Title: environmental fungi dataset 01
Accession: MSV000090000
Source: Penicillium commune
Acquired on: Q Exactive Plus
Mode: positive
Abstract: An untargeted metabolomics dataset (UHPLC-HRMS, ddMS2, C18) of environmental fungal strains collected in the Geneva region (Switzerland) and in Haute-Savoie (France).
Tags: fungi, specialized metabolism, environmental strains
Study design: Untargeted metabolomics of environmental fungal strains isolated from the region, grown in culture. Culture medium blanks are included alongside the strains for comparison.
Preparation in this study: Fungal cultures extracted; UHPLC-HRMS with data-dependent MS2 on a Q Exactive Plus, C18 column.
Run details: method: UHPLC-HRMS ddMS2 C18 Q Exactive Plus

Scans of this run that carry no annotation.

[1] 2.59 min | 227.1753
FAINT (<10%): 72.0453
MODERATE (10-30%): 69.0706	114.0917	154.1590	182.1541	199.1805
INTENSE (>30%): 86.0970	227.1753

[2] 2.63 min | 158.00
FAINT (<10%): 139.0182
MODERATE (10-30%): 78.9977	106.9923
INTENSE (>30%): 97.0081	125.0027

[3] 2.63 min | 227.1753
FAINT (<10%): 69.0705	72.0450
MODERATE (10-30%): 114.0916	154.1587	182.1540	199.1806
INTENSE (>30%): 86.0971	227.1754

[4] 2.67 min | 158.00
FAINT (<10%): 139.0182
MODERATE (10-30%): 78.9977	106.9924
INTENSE (>30%): 97.0081	125.0027

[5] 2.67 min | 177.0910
FAINT (<10%): 116.0623	129.0701	141.0699	144.0570
MODERATE (10-30%): 93.0704	105.0703	177.0910
INTENSE (>30%): 91.0548	131.0857	159.0805

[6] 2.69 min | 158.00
FAINT (<10%): 139.0183
MODERATE (10-30%): 78.9977	106.9924
INTENSE (>30%): 97.0081	125.0028

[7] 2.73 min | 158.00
FAINT (<10%): 139.0182
MODERATE (10-30%): 78.9977	106.9924
INTENSE (>30%): 97.0081	125.0027

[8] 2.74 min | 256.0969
FAINT (<10%): 115.0544	167.0731	256.0960
MODERATE (10-30%): 165.0699	180.0807
INTENSE (>30%): 182.0965	210.0913	228.1019

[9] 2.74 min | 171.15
FAINT (<10%): 69.0707	97.0083	126.9556	144.9662	148.0188
MODERATE (10-30%): 55.0551	83.0862
INTENSE (>30%): 72.0452	89.0716	171.1493

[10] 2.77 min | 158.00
FAINT (<10%): 139.0182
MODERATE (10-30%): 78.9977	106.9923
INTENSE (>30%): 97.0081	125.0027

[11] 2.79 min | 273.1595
MODERATE (10-30%): 69.0707	129.0700	144.0809	156.0808	171.0917	188.0708	273.1607
INTENSE (>30%): 196.1122	217.0972	256.1333

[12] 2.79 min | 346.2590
INTENSE (>30%): 86.0971	132.1021	346.2591

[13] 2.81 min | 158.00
FAINT (<10%): 139.0184
MODERATE (10-30%): 78.9977	106.9924
INTENSE (>30%): 97.0082	125.0028

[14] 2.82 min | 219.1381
FAINT (<10%): 123.0448
MODERATE (10-30%): 81.0342	91.0549	105.0705	149.0599
INTENSE (>30%): 117.0702	131.0858	159.1170	173.1327	219.1382

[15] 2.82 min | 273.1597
MODERATE (10-30%): 69.0706	129.0702	130.0653	144.0809	156.0809	171.0917	188.0708
INTENSE (>30%): 196.1123	217.0974	256.1333

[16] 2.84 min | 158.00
FAINT (<10%): 139.0181
MODERATE (10-30%): 78.9977	106.9924
INTENSE (>30%): 97.0082	125.0028

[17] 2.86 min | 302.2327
INTENSE (>30%): 86.0971	132.1021	302.2329

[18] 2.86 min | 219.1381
MODERATE (10-30%): 123.0808	149.0598
INTENSE (>30%): 81.0343	117.0703	120.0812	131.0857	159.1170	173.1326	175.1118	219.1381

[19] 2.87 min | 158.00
FAINT (<10%): 139.0183
MODERATE (10-30%): 78.9978	106.9925
INTENSE (>30%): 97.0082	125.0028

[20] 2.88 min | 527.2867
FAINT (<10%): 55.0552	171.1497	346.2133
MODERATE (10-30%): 182.0814	281.1498
INTENSE (>30%): 72.0816	120.0812	219.1494	247.1445	527.2873

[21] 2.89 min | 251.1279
MODERATE (10-30%): 55.0553	117.0706	121.0653	191.0704	251.1278
INTENSE (>30%): 145.0652	173.0601	187.1121	215.1068	233.1176

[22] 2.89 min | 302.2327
INTENSE (>30%): 86.0971	132.1021	302.2332

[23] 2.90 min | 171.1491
FAINT (<10%): 69.0708	97.0081	126.9557	144.9660	148.0184
MODERATE (10-30%): 55.0552	83.0863
INTENSE (>30%): 72.0452	89.0716	171.1494

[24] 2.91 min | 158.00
FAINT (<10%): 139.0184
MODERATE (10-30%): 78.9978	106.9925
INTENSE (>30%): 97.0082	125.0028

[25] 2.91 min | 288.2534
FAINT (<10%): 55.0551
MODERATE (10-30%): 288.2534
INTENSE (>30%): 86.0972	132.1022

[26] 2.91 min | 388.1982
FAINT (<10%): 67.0551	135.0305	153.0409	237.1482
MODERATE (10-30%): 95.0863	123.0809
INTENSE (>30%): 81.0342	152.0569	388.1983

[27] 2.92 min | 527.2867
FAINT (<10%): 55.0552	136.0762	346.2129
MODERATE (10-30%): 182.0815	281.1498
INTENSE (>30%): 72.0816	120.0811	219.1494	247.1443	527.2872

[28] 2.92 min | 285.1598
MODERATE (10-30%): 144.0809	156.0809	168.0809	185.1075	198.1278	217.0970	254.1177
INTENSE (>30%): 212.1435	229.0973	285.1598

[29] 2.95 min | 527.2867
FAINT (<10%): 55.0552	136.0758	182.0815
MODERATE (10-30%): 247.1442	281.1498	346.2128
INTENSE (>30%): 72.0816	120.0811	219.1495	527.2871

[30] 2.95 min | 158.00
FAINT (<10%): 139.0182
MODERATE (10-30%): 78.9977	106.9924
INTENSE (>30%): 97.0082	125.0028

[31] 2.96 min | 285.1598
MODERATE (10-30%): 144.0809	156.0809	168.0811	185.1077	198.1277	217.0973	254.1176
INTENSE (>30%): 212.1435	229.0973	285.1602

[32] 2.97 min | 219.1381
MODERATE (10-30%): 81.0342	91.0549	145.0652	175.1117
INTENSE (>30%): 117.0703	131.0857	159.1170	173.1326	201.1275	219.1381

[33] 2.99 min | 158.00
FAINT (<10%): 139.0183
MODERATE (10-30%): 78.9977	106.9924
INTENSE (>30%): 97.0082	125.0028

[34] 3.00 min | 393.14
FAINT (<10%): 149.0236	150.0269
MODERATE (10-30%): 291.1104
INTENSE (>30%): 309.1211	393.1423

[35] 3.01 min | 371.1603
FAINT (<10%): 71.0863	111.0446
MODERATE (10-30%): 101.0601	129.0549	147.0653	226.1228	269.1282	287.1390	353.1493
INTENSE (>30%): 184.0758

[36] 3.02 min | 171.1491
FAINT (<10%): 55.0552	69.0706	97.0084	126.9556	144.9662	148.0188
MODERATE (10-30%): 83.0863
INTENSE (>30%): 72.0452	89.0716	171.1493

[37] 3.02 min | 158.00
FAINT (<10%): 139.0183
MODERATE (10-30%): 78.9978	106.9925
INTENSE (>30%): 97.0082	125.0028

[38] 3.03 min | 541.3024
FAINT (<10%): 69.0706	182.0812
MODERATE (10-30%): 247.1447	295.1658	360.2288
INTENSE (>30%): 72.0816	86.0972	120.0812	219.1494	541.3030

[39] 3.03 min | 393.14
FAINT (<10%): 150.0272	151.0286
MODERATE (10-30%): 149.0231	291.1104
INTENSE (>30%): 309.1211	393.1424

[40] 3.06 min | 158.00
FAINT (<10%): 139.0185
MODERATE (10-30%): 78.9978	106.9925
INTENSE (>30%): 97.0082	125.0029

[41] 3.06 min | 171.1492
FAINT (<10%): 69.0707	97.0083	126.9558	144.9661	148.0185
MODERATE (10-30%): 55.0551	83.0863
INTENSE (>30%): 72.0452	89.0716	171.1495

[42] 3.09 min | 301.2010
MODERATE (10-30%): 105.0703
INTENSE (>30%): 67.0551	79.0549	93.0705	107.0860	111.0810	135.0805	153.0912	171.1018	265.1801

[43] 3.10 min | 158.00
FAINT (<10%): 139.0183
MODERATE (10-30%): 78.9977	106.9924
INTENSE (>30%): 97.0082	125.0028

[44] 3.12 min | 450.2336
FAINT (<10%): 113.0601	389.1805
MODERATE (10-30%): 55.0551	83.0498	111.0445	173.0812	217.1075
INTENSE (>30%): 155.0704	433.2073	450.2331

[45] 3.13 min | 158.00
FAINT (<10%): 139.0184
MODERATE (10-30%): 78.9978	106.9925
INTENSE (>30%): 97.0082	125.0029

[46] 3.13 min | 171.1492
FAINT (<10%): 55.0551	97.0081	126.9557	130.0083	144.9662	148.0191
MODERATE (10-30%): 83.0863
INTENSE (>30%): 72.0452	89.0716	171.1494

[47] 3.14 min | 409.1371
MODERATE (10-30%): 291.1106	377.1111
INTENSE (>30%): 309.1213	409.1375

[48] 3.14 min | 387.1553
FAINT (<10%): 66.0958	169.0520	185.0846
MODERATE (10-30%): 226.1230	269.1287
INTENSE (>30%): 184.0759	369.1448

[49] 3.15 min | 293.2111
MODERATE (10-30%): 79.0550	93.0703	95.0863	105.0704	163.1114
INTENSE (>30%): 67.0551	69.0707	81.0707	275.2006	293.2113

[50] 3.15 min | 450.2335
FAINT (<10%): 55.0551	127.0758
MODERATE (10-30%): 83.0500	111.0445	173.0811	217.1071	389.1802
INTENSE (>30%): 155.0704	433.2073	450.2337

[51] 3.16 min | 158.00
FAINT (<10%): 139.0182	158.0032
MODERATE (10-30%): 78.9978	106.9925
INTENSE (>30%): 97.0082	125.0028

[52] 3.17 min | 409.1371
MODERATE (10-30%): 291.1108	377.1109
INTENSE (>30%): 309.1212	409.1375

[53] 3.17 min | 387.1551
FAINT (<10%): 169.0535	185.0842
MODERATE (10-30%): 226.1228	269.1286
INTENSE (>30%): 184.0758	369.1445

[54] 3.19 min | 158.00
FAINT (<10%): 139.0183
MODERATE (10-30%): 78.9978	106.9924
INTENSE (>30%): 97.0082	125.0028

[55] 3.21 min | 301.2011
INTENSE (>30%): 67.0551	93.0705	105.0704	107.0860	111.0808	129.0546	135.0806	153.0913	171.1022	265.1813

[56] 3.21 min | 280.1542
FAINT (<10%): 83.0499
MODERATE (10-30%): 121.1015	139.1118	140.0342	142.0502	192.0655	206.0813	244.1336	262.1440
INTENSE (>30%): 124.0396

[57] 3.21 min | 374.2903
FAINT (<10%): 57.0708	293.2113
INTENSE (>30%): 86.0971	132.1021	374.2904

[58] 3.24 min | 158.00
FAINT (<10%): 139.0182
MODERATE (10-30%): 78.9977	106.9923
INTENSE (>30%): 97.0081	125.0027

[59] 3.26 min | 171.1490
FAINT (<10%): 53.9398	55.0551	69.0706	97.0080	126.9557	148.0185
MODERATE (10-30%): 83.0862
INTENSE (>30%): 72.0452	89.0716	171.1493

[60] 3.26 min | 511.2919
FAINT (<10%): 55.0552	103.0545	166.0862	346.2124
MODERATE (10-30%): 247.1442	265.1549
INTENSE (>30%): 72.0816	120.0811	219.1494	511.2919

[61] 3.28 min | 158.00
FAINT (<10%): 102.0919	139.0182
MODERATE (10-30%): 78.9978	106.9924
INTENSE (>30%): 97.0082	125.0028

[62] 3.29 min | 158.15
FAINT (<10%): 57.0708	139.0183
MODERATE (10-30%): 78.9977	102.0918	106.9924
INTENSE (>30%): 97.0082	125.0028

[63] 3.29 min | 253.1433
INTENSE (>30%): 81.0342	91.0548	95.0863	105.0704	111.0446	123.0806	157.0498	217.1223	235.1331	253.1434

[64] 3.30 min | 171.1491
FAINT (<10%): 69.0705	97.0081	126.9557	129.0704	148.0185
MODERATE (10-30%): 55.0552	83.0863
INTENSE (>30%): 72.0452	89.0716	171.1494

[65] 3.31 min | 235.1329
MODERATE (10-30%): 91.0548	95.0863	105.0704	123.0810	129.0700	147.1169	189.1275	191.1070	217.1231
INTENSE (>30%): 235.1336

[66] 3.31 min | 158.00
FAINT (<10%): 57.0708	139.0183
MODERATE (10-30%): 78.9978	102.0919	106.9925
INTENSE (>30%): 97.0082	125.0028

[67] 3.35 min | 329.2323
MODERATE (10-30%): 65.9352	67.0551	69.0708	81.0707	93.0704	111.0807	147.1171	275.2004
INTENSE (>30%): 129.0912	293.2112

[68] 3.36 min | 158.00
FAINT (<10%): 102.0919	139.0182
MODERATE (10-30%): 78.9977
INTENSE (>30%): 97.0082	106.9924	125.0028

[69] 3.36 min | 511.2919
FAINT (<10%): 55.0550	166.0878	346.2126
MODERATE (10-30%): 265.1549
INTENSE (>30%): 72.0816	120.0811	219.1493	247.1443	511.2928

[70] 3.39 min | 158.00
FAINT (<10%): 102.0919	139.0184	158.0031
MODERATE (10-30%): 78.9978	106.9925
INTENSE (>30%): 97.0082	125.0029

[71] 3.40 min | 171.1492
FAINT (<10%): 55.0552	69.0708	97.0082	126.9558	144.9664	148.0185
MODERATE (10-30%): 83.0863
INTENSE (>30%): 72.0452	89.0716	171.1494

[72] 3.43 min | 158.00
FAINT (<10%): 102.0919	139.0183
MODERATE (10-30%): 78.9978	106.9925
INTENSE (>30%): 97.0082	125.0029

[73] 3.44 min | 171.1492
FAINT (<10%): 69.0706	97.0083	130.0082	144.9660	148.0185
MODERATE (10-30%): 55.0551	83.0862
INTENSE (>30%): 72.0452	89.0716	171.1493

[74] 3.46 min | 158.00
FAINT (<10%): 102.0919	139.0184
MODERATE (10-30%): 78.9978	106.9925
INTENSE (>30%): 97.0082	125.0029

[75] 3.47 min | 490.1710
FAINT (<10%): 121.0285	341.0667
MODERATE (10-30%): 193.0498	385.0919	429.1193
INTENSE (>30%): 149.0236	473.1448

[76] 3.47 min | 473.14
FAINT (<10%): 65.0394	121.0289	175.0391	341.0662	359.0772
MODERATE (10-30%): 193.0498	385.0922	429.1181
INTENSE (>30%): 149.0235	473.1448

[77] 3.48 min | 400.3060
INTENSE (>30%): 86.0971	132.1021	400.3063

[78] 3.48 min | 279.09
FAINT (<10%): 57.0706	71.0864	121.0286	167.0341	173.0519	201.0458
INTENSE (>30%): 149.0235	219.0570	279.0935

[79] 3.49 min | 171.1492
FAINT (<10%): 69.0707	97.0082	126.9557	130.0082	148.0186
MODERATE (10-30%): 55.0552	83.0863
INTENSE (>30%): 72.0452	89.0716	171.1494

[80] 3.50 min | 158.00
FAINT (<10%): 139.0182
MODERATE (10-30%): 78.9978	106.9925
INTENSE (>30%): 97.0082	125.0028

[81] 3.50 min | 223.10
FAINT (<10%): 73.0476	91.0581	121.0287	207.0318
MODERATE (10-30%): 209.0119
INTENSE (>30%): 149.0236	177.0548

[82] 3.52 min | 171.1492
FAINT (<10%): 69.0708	97.0083	130.0085	144.9662	148.0184
MODERATE (10-30%): 55.0552	83.0863
INTENSE (>30%): 72.0452	89.0716	171.1495

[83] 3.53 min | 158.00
FAINT (<10%): 139.0184	158.0030
MODERATE (10-30%): 78.9978	106.9925
INTENSE (>30%): 97.0082	125.0029

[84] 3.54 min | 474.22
FAINT (<10%): 141.0566	165.1561	169.9912	170.0452	230.0496
MODERATE (10-30%): 67.0997	246.0432	456.2048
INTENSE (>30%): 292.0489	474.2149

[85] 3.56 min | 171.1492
FAINT (<10%): 69.0706	97.0084	126.9558	130.0078	148.0187
MODERATE (10-30%): 55.0551	83.0862
INTENSE (>30%): 72.0452	89.0716	171.1494

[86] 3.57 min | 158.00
FAINT (<10%): 139.0182	148.0185
MODERATE (10-30%): 78.9978	106.9925
INTENSE (>30%): 97.0082	125.0028

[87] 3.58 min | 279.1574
FAINT (<10%): 57.0708	71.0862	81.0703	95.0862	153.0894	167.0343
MODERATE (10-30%): 219.0567
INTENSE (>30%): 149.0236	279.1571

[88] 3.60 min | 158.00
FAINT (<10%): 139.0183
MODERATE (10-30%): 78.9978	106.9925
INTENSE (>30%): 97.0082	125.0028

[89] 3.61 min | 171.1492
FAINT (<10%): 69.0708	81.0342	97.0081	126.9559	148.0187
MODERATE (10-30%): 55.0552	83.0863
INTENSE (>30%): 72.0452	89.0716	171.1494

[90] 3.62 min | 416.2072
FAINT (<10%): 79.0551	370.2029
MODERATE (10-30%): 166.0865	188.0705	234.0766	398.1957
INTENSE (>30%): 120.0811	416.2073

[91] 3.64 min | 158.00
FAINT (<10%): 139.0183
MODERATE (10-30%): 78.9978	106.9925
INTENSE (>30%): 97.0082	125.0028

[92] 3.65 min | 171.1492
FAINT (<10%): 55.0551	97.0082	129.0700	130.0083	144.9662	148.0180
MODERATE (10-30%): 83.0863
INTENSE (>30%): 72.0452	89.0716	171.1494

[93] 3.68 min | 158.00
FAINT (<10%): 139.0183
MODERATE (10-30%): 78.9978	106.9924
INTENSE (>30%): 97.0082	125.0028

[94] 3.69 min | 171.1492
FAINT (<10%): 69.0707	97.0081	129.0701	130.0083	148.0188
MODERATE (10-30%): 55.0552	83.0863
INTENSE (>30%): 72.0452	89.0716	171.1494

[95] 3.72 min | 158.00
FAINT (<10%): 139.0183
MODERATE (10-30%): 78.9978
INTENSE (>30%): 97.0082	106.9925	125.0028

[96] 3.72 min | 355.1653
MODERATE (10-30%): 136.0397	158.0604	160.0761	202.1229	337.1547
INTENSE (>30%): 112.0398	146.0603	154.0499	214.1234	355.1655

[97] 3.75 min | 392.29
FAINT (<10%): 72.0897	121.0288	168.0375	280.1624
MODERATE (10-30%): 57.0708	71.0864	167.0343
INTENSE (>30%): 149.0236	150.0269

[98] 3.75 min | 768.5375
FAINT (<10%): 209.1290	275.1757	292.2027	302.1866
MODERATE (10-30%): 57.0708
INTENSE (>30%): 376.2599	393.2866

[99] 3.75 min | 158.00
FAINT (<10%): 139.0183
MODERATE (10-30%): 78.9978	106.9924
INTENSE (>30%): 97.0082	125.0028

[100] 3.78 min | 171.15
FAINT (<10%): 69.0706	97.0082	130.0079	144.9659	148.0182
MODERATE (10-30%): 55.0551	83.0863
INTENSE (>30%): 72.0452	89.0716	171.1494
